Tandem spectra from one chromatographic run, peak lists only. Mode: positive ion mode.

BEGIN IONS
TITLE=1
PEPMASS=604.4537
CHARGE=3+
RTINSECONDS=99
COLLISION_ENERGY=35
173.4595 100
175.1322 12
177.1275 9
206.4932 6
206.9716 7
233.1735 9
285.7556 7
296.9628 8
328.3828 7
390.0851 7
410.4063 17
475.3185 12
570.7111 6
587.4387 15
677.7332 9
833.8155 8
866.6429 7
1122.9318 8
1291.0189 8
1755.1133 8
END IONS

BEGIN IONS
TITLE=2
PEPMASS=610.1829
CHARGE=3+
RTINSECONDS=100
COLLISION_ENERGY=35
149.0442 5
167.0547 5
173.4609 7
221.0834 4
239.0940 27
268.9773 4
285.0085 24
285.2777 10
299.0605 28
303.0187 2
343.3198 12
344.9753 4
355.0690 100
371.1001 4
373.0796 6
400.9838 2
415.0359 7
418.9941 15
489.0533 3
577.1243 5
593.4962 18
610.1810 49
END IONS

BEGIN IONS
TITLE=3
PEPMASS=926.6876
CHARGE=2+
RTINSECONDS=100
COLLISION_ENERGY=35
173.4608 100
175.1325 12
180.0755 7
185.0302 9
188.4477 7
205.7294 9
280.1021 9
291.2138 10
350.1342 9
562.1002 10
636.2090 10
832.7682 10
1148.6361 9
END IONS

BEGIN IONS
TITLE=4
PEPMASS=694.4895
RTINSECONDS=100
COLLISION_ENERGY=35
87.0436 33
89.0591 39
115.0747 27
152.8156 27
177.1111 33
185.8441 28
215.0258 27
229.7980 26
340.7372 29
383.1405 55
411.9926 26
439.2027 53
495.2661 100
495.7132 35
549.8423 25
551.3278 38
607.3897 61
636.8613 29
648.3038 29
655.2267 27
663.4489 80
END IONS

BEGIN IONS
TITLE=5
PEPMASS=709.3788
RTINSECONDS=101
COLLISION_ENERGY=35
89.0597 6
94.9488 3
167.9706 3
182.7791 4
244.0311 4
307.1122 4
326.2485 3
327.0797 17
328.0829 10
359.2221 3
382.6884 3
383.1432 42
384.1466 34
405.7752 3
439.2056 44
440.2092 62
495.2685 53
496.2290 4
496.2721 100
551.3316 17
552.3344 52
607.3935 12
608.3972 53
664.4604 87
END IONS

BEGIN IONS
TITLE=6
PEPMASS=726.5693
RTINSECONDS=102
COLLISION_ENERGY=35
85.1012 15
87.0442 100
89.0599 40
117.0914 8
128.8982 6
133.0861 15
137.9858 6
202.7757 7
261.8081 7
285.2792 10
587.4642 7
685.4375 12
726.5761 47
END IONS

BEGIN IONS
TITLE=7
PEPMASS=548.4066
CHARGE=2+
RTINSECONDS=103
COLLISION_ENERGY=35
117.0903 25
131.0697 18
133.0852 92
147.3467 12
147.3565 16
147.3669 15
150.5151 8
173.4568 14
173.4640 17
175.0960 9
177.1111 50
186.2836 9
199.1240 9
219.1220 16
221.1376 13
251.0554 9
252.0607 9
309.1901 11
335.8601 9
341.3423 11
353.2148 9
380.7404 10
548.4079 18
650.3925 15
694.4204 18
721.4235 12
723.4348 28
738.4493 16
740.4572 12
931.5424 10
935.2122 10
975.7128 14
992.7403 100
993.7439 21
1078.7755 24
1079.7869 16
END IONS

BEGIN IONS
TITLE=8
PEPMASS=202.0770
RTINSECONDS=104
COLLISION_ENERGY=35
66.8936 3
114.0001 3
152.0089 3
154.0088 3
202.0770 100
END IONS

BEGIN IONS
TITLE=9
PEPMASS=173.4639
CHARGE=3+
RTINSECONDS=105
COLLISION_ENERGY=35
70.7837 25
70.8865 27
89.5844 26
91.0537 29
99.6806 29
121.5182 31
131.0847 100
136.3994 33
147.3349 33
147.3449 28
147.3547 65
147.3644 55
147.3750 40
147.9401 33
160.6858 27
184.3908 37
204.2464 31
215.0901 27
248.5908 28
261.2860 30
290.0926 29
471.2246 29
END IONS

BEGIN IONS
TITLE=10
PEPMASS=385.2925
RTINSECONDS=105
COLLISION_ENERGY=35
63.0713 13
69.9355 11
139.0946 13
156.8141 12
187.0632 13
314.1320 12
314.1824 11
318.8801 13
324.3253 38
385.2920 100
END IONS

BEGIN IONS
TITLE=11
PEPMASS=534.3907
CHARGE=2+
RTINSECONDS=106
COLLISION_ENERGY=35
102.1638 6
117.0904 10
131.0697 20
133.0852 100
147.3408 9
147.3515 14
147.3604 22
147.3710 10
173.4577 12
173.4648 13
177.1114 44
221.1370 17
223.9306 10
236.3457 10
253.9642 12
534.3900 33
687.6713 13
723.4294 16
740.4634 15
947.6802 21
964.7111 65
965.7172 18
1050.7511 18
END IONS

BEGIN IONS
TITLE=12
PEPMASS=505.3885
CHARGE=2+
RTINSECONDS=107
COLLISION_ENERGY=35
102.0671 9
117.0905 9
124.0802 6
131.0698 4
133.0855 100
155.0985 9
173.4600 7
175.0959 5
177.1115 52
199.1246 20
221.1376 31
243.1506 9
265.1636 7
283.1740 6
309.1894 6
341.3405 7
353.2156 5
362.2213 43
362.7231 14
385.3667 5
397.2418 5
459.2785 9
496.8743 8
503.3047 17
547.3302 16
548.3332 4
564.3564 7
591.3551 14
592.3596 5
608.3821 7
635.3818 12
652.4088 8
679.4069 6
772.6105 6
816.6362 8
860.6627 7
END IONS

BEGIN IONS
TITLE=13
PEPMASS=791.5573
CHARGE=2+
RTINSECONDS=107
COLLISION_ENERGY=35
173.4571 3
793.5538 100
END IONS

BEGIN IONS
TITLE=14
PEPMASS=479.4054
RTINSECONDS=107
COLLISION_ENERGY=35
79.9479 35
87.0436 58
89.0592 100
105.8659 33
130.9919 36
133.0853 86
237.2687 38
238.1918 40
285.1205 37
399.2928 36
436.6802 34
END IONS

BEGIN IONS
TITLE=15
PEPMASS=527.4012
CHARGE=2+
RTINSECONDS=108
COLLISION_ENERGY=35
102.0670 7
117.0905 9
124.0801 6
133.0853 100
173.4556 9
173.4649 18
177.1114 58
199.1245 23
221.1375 39
243.1505 19
265.1634 10
297.3141 6
309.1895 8
327.2010 6
341.3409 10
353.2169 7
384.2352 37
384.7368 13
385.3664 10
392.7480 6
397.2423 6
503.3049 12
510.4069 22
518.8885 12
547.3307 18
591.3575 16
608.3827 8
635.3819 15
652.4094 8
679.4066 9
696.4348 7
723.4354 6
740.4583 7
816.6385 9
860.6626 9
904.6901 6
END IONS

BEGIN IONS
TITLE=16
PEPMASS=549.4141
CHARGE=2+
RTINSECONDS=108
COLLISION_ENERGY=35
117.0904 12
124.0801 4
131.0699 5
133.0853 100
134.0886 5
155.0982 6
173.4594 16
177.1113 48
199.1244 13
221.1375 33
243.1505 13
265.1636 9
309.1897 8
341.3407 11
353.2163 6
385.3670 6
397.2425 4
406.2478 17
406.7495 9
540.9014 11
541.4024 6
547.3312 7
591.3574 12
608.3828 6
635.3825 10
652.4092 10
679.4094 7
680.4123 4
696.4355 9
723.4354 7
740.4615 7
816.6367 6
860.6630 6
904.6877 8
948.7177 6
949.7206 4
END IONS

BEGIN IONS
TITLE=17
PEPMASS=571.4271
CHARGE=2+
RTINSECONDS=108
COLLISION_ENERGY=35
117.0904 12
131.0698 7
133.0853 100
134.0887 16
175.0959 6
177.1115 48
178.1148 10
199.1247 15
199.6264 6
221.1378 26
221.6396 9
265.1642 6
283.1744 5
309.1900 7
341.3415 10
342.3445 7
353.2169 7
428.7631 13
437.2764 6
555.4369 7
563.4169 18
563.9175 8
591.3589 6
635.3866 7
636.3894 7
653.4152 6
680.4140 6
697.4415 5
724.4418 7
740.4633 5
741.4670 9
768.4687 5
785.4938 5
861.6690 7
905.6970 11
949.7227 11
END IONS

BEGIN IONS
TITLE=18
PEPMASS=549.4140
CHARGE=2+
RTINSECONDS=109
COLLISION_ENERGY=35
105.0693 79
117.0904 11
131.0696 8
133.0852 100
134.0885 22
173.4623 57
177.1113 48
178.1147 12
199.1250 6
199.6263 11
200.1270 6
221.1374 16
222.1407 13
225.1261 6
251.1426 9
266.1666 10
329.1872 9
342.3435 11
353.2166 10
407.2509 17
407.7525 25
408.2536 7
533.8884 7
542.4042 24
551.6295 13
593.3643 9
636.3876 8
654.4147 9
681.4133 7
697.4299 6
726.4365 6
787.4985 6
862.6799 6
907.6994 9
915.3630 6
980.5928 28
END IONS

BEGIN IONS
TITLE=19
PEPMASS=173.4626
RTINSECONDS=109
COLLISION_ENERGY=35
59.0488 100
66.0034 20
86.9099 21
128.8298 20
END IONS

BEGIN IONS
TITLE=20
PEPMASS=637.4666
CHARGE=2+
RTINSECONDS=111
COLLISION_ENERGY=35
117.0904 13
131.0695 6
133.0853 100
134.0887 7
173.4563 11
173.4661 10
175.0957 5
177.1114 53
199.1245 14
207.6381 6
221.1374 25
243.1502 6
265.1632 7
297.3141 6
309.1897 8
341.3408 13
353.2162 7
385.3673 8
494.2987 6
503.3130 5
628.9527 11
629.4566 8
637.4657 9
723.4356 5
740.4598 7
784.4855 8
785.4919 5
811.4871 5
828.5112 6
872.5368 6
916.5643 5
992.7412 7
1036.7662 9
1037.7729 5
1080.7896 7
1125.8237 5
END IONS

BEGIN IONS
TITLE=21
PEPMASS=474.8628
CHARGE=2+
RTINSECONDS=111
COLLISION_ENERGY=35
99.6083 4
101.0238 4
101.0712 3
102.0669 4
104.5429 3
104.8361 3
105.7011 4
106.2305 3
108.2079 4
110.8026 4
122.3003 4
128.8009 4
133.0852 44
134.0887 6
170.9695 6
173.4590 100
174.7249 5
177.1116 16
177.7489 5
212.9288 5
213.5881 6
221.1374 9
248.7148 6
268.8960 7
286.5318 6
296.9325 5
363.6489 7
459.2793 33
667.3434 8
764.2208 7
838.6171 7
937.3687 8
END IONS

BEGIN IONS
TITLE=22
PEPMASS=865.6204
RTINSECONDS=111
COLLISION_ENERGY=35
105.0692 3
133.0852 4
144.1534 1
177.1111 2
270.9186 2
529.2464 2
656.5524 2
728.2177 2
865.6177 100
END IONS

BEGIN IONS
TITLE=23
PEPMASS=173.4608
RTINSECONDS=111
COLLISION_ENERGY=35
54.7122 12
55.4309 9
56.4059 9
59.0488 22
67.3244 10
79.4108 10
82.5394 10
101.6650 11
106.4465 10
107.6566 9
113.0499 10
136.6994 10
149.4717 11
173.4577 100
END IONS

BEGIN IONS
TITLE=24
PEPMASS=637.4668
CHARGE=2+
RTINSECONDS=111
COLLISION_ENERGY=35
117.0904 20
133.0853 100
134.0887 30
135.0898 7
147.3557 7
173.4617 11
177.1114 55
178.1145 24
179.1171 7
195.1226 7
200.1276 8
207.6381 7
221.1375 19
222.1405 16
244.1535 7
252.1665 7
283.1741 8
309.1895 10
341.3394 11
342.3441 12
354.2184 8
495.3025 8
495.8020 7
630.4573 41
630.9602 10
638.9706 29
785.4924 7
875.5439 8
951.7228 11
994.7452 9
995.7492 7
1039.7773 17
1040.7803 7
1065.7744 8
1083.8070 11
1156.6927 10
END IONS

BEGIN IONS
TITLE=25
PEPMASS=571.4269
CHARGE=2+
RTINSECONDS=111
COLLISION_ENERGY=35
122.5873 9
128.2065 7
130.9273 7
133.0853 95
137.1378 8
152.8693 10
162.0722 8
173.4626 100
177.1114 34
179.5040 10
183.5219 8
184.9029 8
189.9131 10
199.1249 10
211.0597 10
221.1376 32
238.3358 11
320.8754 12
328.9109 10
331.3742 10
341.3410 19
375.5145 12
412.5628 13
428.2593 21
465.9327 15
525.5011 10
635.3817 13
652.4091 15
679.4135 15
699.6521 12
740.4597 12
1000.6776 12
1027.0808 14
1137.1422 12
END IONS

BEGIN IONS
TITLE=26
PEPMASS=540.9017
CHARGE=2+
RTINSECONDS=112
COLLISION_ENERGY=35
103.7184 6
109.6242 6
117.1687 8
123.9610 8
124.0805 7
131.3483 7
133.0853 100
137.9311 10
173.0889 10
173.4584 88
177.1114 32
184.3114 10
185.7756 11
199.1247 16
206.9254 10
221.1376 28
238.5617 13
249.5511 12
384.2345 16
462.9391 13
665.6047 14
696.4291 13
865.0675 12
938.8505 13
948.4539 12
1036.7656 23
END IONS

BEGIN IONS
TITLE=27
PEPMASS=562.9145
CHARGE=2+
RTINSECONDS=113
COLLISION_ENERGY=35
107.2470 5
109.8980 5
110.9755 6
117.0905 13
122.4435 6
133.0853 100
144.1108 7
155.0981 9
164.6233 9
173.4559 18
173.4646 20
177.1114 61
199.1250 15
207.0507 8
212.2458 9
221.1378 34
230.1967 9
237.4484 8
265.7012 10
385.3683 10
538.7247 9
696.4401 11
1080.7959 16
END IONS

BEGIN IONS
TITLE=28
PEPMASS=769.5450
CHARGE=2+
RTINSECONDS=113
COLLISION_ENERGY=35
131.0697 7
133.0854 100
161.1166 7
173.4610 17
175.0957 7
177.1114 54
199.1245 18
221.1375 34
229.6505 7
251.6639 8
265.1635 11
309.1897 7
341.3406 20
353.2165 10
355.7914 6
385.3669 17
397.2422 7
761.0320 15
761.5323 20
769.5436 45
960.5890 7
1004.6158 9
1048.6449 10
1092.6672 7
1093.6677 6
1124.8159 7
1125.8193 7
1168.8436 7
1169.8479 9
1212.8726 9
1213.8724 10
1256.8951 9
1257.9009 9
1300.9216 8
1301.9238 9
1345.9508 8
END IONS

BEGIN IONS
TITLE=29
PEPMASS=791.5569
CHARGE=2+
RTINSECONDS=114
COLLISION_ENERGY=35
133.0852 100
134.0885 16
147.3426 5
147.3514 8
147.3616 11
147.3702 6
147.3802 7
173.4600 12
175.0957 6
177.1114 42
178.1149 11
221.1371 24
229.6514 8
229.8545 5
243.1506 7
252.1647 6
253.4009 7
278.7171 6
385.3662 8
486.6978 6
606.2183 5
784.0460 7
784.5438 6
793.0609 65
793.5625 38
800.0684 6
876.5608 6
961.5893 6
1005.6116 9
1093.6667 6
1094.6786 8
1214.8816 6
1258.8966 6
1270.7758 6
1390.9841 8
1413.6187 6
END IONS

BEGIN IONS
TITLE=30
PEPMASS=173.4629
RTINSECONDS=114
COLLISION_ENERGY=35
56.8894 83
56.9252 100
69.0268 71
69.8970 96
END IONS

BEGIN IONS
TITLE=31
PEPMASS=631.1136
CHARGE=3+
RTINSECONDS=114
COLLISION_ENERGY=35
170.5628 7
173.4625 100
173.5650 9
177.1112 30
198.3376 7
199.1245 18
221.1374 14
251.6641 11
328.3285 8
337.9476 9
571.5300 9
622.9333 11
899.5452 10
914.0123 10
1231.5959 11
1515.1953 10
END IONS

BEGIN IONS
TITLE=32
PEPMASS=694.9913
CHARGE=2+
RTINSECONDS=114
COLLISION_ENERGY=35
125.4341 7
125.7179 7
133.0852 25
134.2424 8
145.2002 9
152.9550 8
171.1916 9
173.4599 100
177.1113 22
204.7394 10
335.2614 10
371.2280 11
428.7246 10
429.3422 10
562.0778 10
571.7438 11
854.7554 10
1160.4059 11
1195.7024 14
1200.9091 13
1201.6427 11
END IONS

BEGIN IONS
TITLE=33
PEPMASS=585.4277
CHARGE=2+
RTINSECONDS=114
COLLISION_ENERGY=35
111.1161 8
117.0905 11
128.1180 8
133.0853 100
141.8410 8
148.9470 8
149.9028 9
155.2041 7
160.2579 7
173.4563 21
173.4650 15
177.1113 45
187.0790 9
189.5545 9
199.1244 19
199.4202 8
200.8492 11
201.3651 10
210.9048 9
211.1915 9
221.1374 34
229.8638 9
265.1642 10
309.1894 10
371.9956 9
399.5763 9
423.7479 10
449.7023 10
505.0738 10
543.7537 10
601.8841 11
609.9533 10
652.4035 13
696.4378 13
1124.8190 47
1125.8286 14
END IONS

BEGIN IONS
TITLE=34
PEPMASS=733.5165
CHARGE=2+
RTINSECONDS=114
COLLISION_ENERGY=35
131.0697 9
133.0853 100
173.4554 16
173.4650 23
175.0959 7
177.1113 58
199.1243 10
207.6380 7
221.1373 33
229.6506 9
265.1640 9
309.1894 10
313.3091 18
353.2159 11
357.3355 14
397.2427 9
725.0026 13
725.5024 7
733.5198 20
740.4598 6
784.4883 8
828.5126 9
916.5649 10
960.5887 10
961.5908 7
1009.7346 8
1048.6504 7
1049.6442 7
1052.7540 11
1096.7832 7
1140.8167 6
1141.8179 7
1184.8409 12
1185.8489 7
1228.8719 7
1229.8751 7
END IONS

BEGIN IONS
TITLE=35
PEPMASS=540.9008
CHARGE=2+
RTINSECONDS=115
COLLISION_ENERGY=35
109.9274 6
125.6154 7
133.0853 97
140.4286 7
168.0493 7
173.4595 100
173.4681 16
177.1113 55
194.0493 8
199.1244 12
221.1371 17
224.2678 9
237.9002 9
327.2001 23
480.9380 8
557.6553 9
558.3645 9
666.9387 11
END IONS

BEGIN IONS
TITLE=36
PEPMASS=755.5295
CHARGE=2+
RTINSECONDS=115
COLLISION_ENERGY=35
131.0697 6
133.0851 100
134.0886 6
161.1164 5
173.4582 22
175.0958 8
177.1112 47
199.1244 12
221.1374 31
229.6506 6
243.1506 7
265.1631 6
283.1734 7
309.1894 8
313.3089 19
353.2166 8
357.3351 14
747.0148 9
747.5182 19
755.5283 34
872.5381 5
960.5909 6
1004.6173 8
1005.6179 6
1048.6431 9
1052.7601 7
1096.7864 6
1097.7925 6
1140.8138 12
1184.8389 8
1185.8435 10
1228.8676 6
1229.8678 10
1272.8916 9
1273.8961 7
1316.9197 6
END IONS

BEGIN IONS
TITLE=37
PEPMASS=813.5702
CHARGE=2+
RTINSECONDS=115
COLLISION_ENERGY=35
161.1164 10
173.4604 31
175.0960 11
177.1115 100
199.1244 19
221.1375 41
243.1504 16
251.6638 10
265.1636 15
297.3143 12
309.1898 15
341.3405 28
353.2166 15
355.7917 16
385.3670 19
397.2426 14
805.0564 13
805.5568 36
813.5685 70
1004.6173 13
1048.6407 12
1092.6667 14
1093.6737 10
1137.6996 11
1169.8440 11
1213.8683 14
1224.7454 10
1256.8864 13
1257.8955 11
1268.7662 10
1301.9233 17
1344.9456 13
1345.9474 12
1388.9713 10
1389.9729 14
1434.0012 11
END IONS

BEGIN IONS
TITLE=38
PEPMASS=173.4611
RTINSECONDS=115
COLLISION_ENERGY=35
59.0300 11
63.3388 11
65.4084 12
73.7278 14
94.0908 14
107.7311 15
113.6906 15
115.1096 12
163.6454 13
173.4620 100
END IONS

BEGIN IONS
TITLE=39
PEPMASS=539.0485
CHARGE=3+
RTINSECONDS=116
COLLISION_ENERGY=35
135.1006 8
155.0982 14
163.9516 7
170.5381 8
173.4626 100
177.1112 85
199.1243 32
216.5510 7
221.1374 46
243.1508 18
243.6521 10
265.1628 18
296.1249 10
309.1902 8
313.3079 23
315.4482 9
319.7608 10
353.2166 14
360.3917 8
397.2432 14
591.3612 12
635.3776 9
689.4868 12
696.4269 9
723.4315 11
729.8240 9
815.8398 10
828.5049 11
1425.0651 9
1427.8422 10
1454.9886 9
END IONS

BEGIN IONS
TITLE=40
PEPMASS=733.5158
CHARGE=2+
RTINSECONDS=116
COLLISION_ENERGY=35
133.0852 100
134.0887 24
173.4547 11
173.4639 46
175.0956 7
177.1114 54
178.1150 10
179.1270 7
199.1244 8
221.1376 25
221.6395 13
222.1411 7
229.6515 7
243.0066 7
243.6523 8
309.1900 13
310.1930 7
313.3092 14
314.3117 9
357.3353 9
397.2420 7
406.1772 6
647.8162 6
704.8105 6
713.8269 6
726.0056 13
726.5068 15
735.0189 35
829.5121 9
918.5798 7
977.5370 7
1050.6445 8
1076.4153 7
1186.8506 16
1230.8746 10
1274.9119 8
END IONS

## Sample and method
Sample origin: Homo sapiens
Mass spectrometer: Obitrap ID-X Tribrid
This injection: material: tibial bone; decomposition stage: Skeletonised; clinical group: deceased body donor; time: 219 days post-mortem; method: HILIC, positive ESI, metabolomics
Project: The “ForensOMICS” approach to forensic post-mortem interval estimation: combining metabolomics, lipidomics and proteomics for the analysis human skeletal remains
